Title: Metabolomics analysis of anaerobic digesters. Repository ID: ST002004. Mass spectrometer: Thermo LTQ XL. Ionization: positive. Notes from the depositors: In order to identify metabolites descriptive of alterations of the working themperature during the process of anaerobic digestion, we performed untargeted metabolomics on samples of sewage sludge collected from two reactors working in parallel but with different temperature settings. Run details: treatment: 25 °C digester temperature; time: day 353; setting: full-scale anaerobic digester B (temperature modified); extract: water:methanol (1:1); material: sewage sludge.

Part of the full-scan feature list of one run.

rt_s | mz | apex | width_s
388 | 274.338 | 2.3e4 | 10
389 | 340.357 | 1.4e4 | 11
389 | 120.966 | 9.4e3 | 9
389 | 513.230 | 9.4e3 | 19
390 | 274.257 | 5.4e4 | 15
390 | 274.294 | 3.7e4 | 18
390 | 274.208 | 3.4e4 | 12
390 | 328.320 | 2.8e4 | 46
390 | 306.306 | 1.0e4 | 11
390 | 102.074 | 8.5e3 | 19
391 | 274.281 | 2.4e5 | 6
391 | 274.265 | 2.1e5 | 10
391 | 274.142 | 4.3e4 | 21
391 | 274.251 | 3.2e4 | 21
391 | 274.302 | 3.1e4 | 22
391 | 231.251 | 1.7e4 | 11
391 | 275.409 | 9.1e3 | 7
392 | 274.267 | 2.0e5 | 12
392 | 274.339 | 3.6e4 | 5
392 | 114.091 | 1.7e4 | 11
392 | 286.118 | 1.3e4 | 15
392 | 296.256 | 8.0e3 | 9
392 | 274.280 | 2.2e5 | 12
392 | 275.283 | 3.8e4 | 9
392 | 391.352 | 1.5e4 | 25
393 | 274.260 | 8.8e4 | 8
393 | 358.342 | 5.7e4 | 12
393 | 274.255 | 4.3e4 | 20
394 | 300.289 | 2.3e5 | 11
394 | 274.262 | 1.1e5 | 12
394 | 274.286 | 1.1e5 | 10
394 | 573.555 | 2.0e4 | 8
394 | 262.237 | 1.1e4 | 11
395 | 541.260 | 1.6e4 | 19
395 | 277.281 | 9.9e3 | 13
395 | 198.203 | 9.3e3 | 12
396 | 520.331 | 4.8e4 | 18
396 | 275.331 | 1.3e4 | 17
396 | 104.992 | 8.4e3 | 7
397 | 275.271 | 6.6e4 | 12
